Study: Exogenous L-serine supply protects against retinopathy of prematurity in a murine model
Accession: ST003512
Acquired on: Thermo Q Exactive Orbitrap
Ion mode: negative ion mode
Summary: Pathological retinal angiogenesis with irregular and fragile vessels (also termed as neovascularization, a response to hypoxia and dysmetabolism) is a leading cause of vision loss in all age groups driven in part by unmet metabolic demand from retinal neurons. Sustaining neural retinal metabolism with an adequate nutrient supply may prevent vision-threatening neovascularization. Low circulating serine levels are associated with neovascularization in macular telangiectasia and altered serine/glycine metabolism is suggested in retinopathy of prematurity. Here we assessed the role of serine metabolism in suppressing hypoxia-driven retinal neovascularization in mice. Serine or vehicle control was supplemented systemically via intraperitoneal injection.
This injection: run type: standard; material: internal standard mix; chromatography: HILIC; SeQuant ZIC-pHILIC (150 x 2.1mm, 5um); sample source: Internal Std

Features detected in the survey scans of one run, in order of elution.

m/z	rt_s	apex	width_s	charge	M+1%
94.9626	317	3.6e4	47	-	-
109.0187	317	1.6e4	77	-	-
401.0769	317	1.6e4	15	-	-
204.0514	317	1.3e4	13	-	-
120.0316	317	1.3e4	39	-	-
198.0409	317	1.2e4	36	-	-
69.8999	317	1.2e4	64	-	-
73.0283	317	1.2e4	23	-	-
176.9279	317	1.1e4	57	-	-
573.8451	317	1.1e4	8	-	-
209.0569	317	1.1e4	49	-	-
201.0962	317	1.1e4	36	-	-
83.0432	317	1.0e4	23	-	-
258.0986	317	9.9e3	35	-	-
172.0503	319	2.9e4	106	-	-
72.9919	319	1.7e4	22	-	-
67.1823	319	8.8e3	12	-	-
132.0306	320	1.2e4	44	-	-
159.8854	323	1.9e4	12	-	-
119.0387	324	1.1e4	13	-	-
235.9740	324	9.8e3	11	-	-
106.0035	324	9.3e3	11	-	-
107.0152	326	3.8e4	7	-	-
188.9026	326	1.9e4	13	-	-
279.0838	326	1.7e4	17	-	-
84.4605	326	1.3e4	27	-	-
100.6556	326	1.0e4	62	-	-
219.0988	326	1.0e4	10	-	-
293.0994	326	9.3e3	12	-	-
186.0852	326	8.9e3	27	-	-
299.8663	327	4.2e4	12	-	-
295.8659	327	2.1e4	11	-	-
298.8673	327	1.9e4	9	-	-
296.8673	327	1.7e4	9	-	-
162.9385	327	1.5e4	12	-	-
311.2947	327	1.1e4	23	-	-
225.9254	329	4.0e4	13	-	-
297.8657	329	3.8e4	11	-	-
222.0621	329	2.6e4	12	-	-
120.9926	329	2.3e4	8	-	-
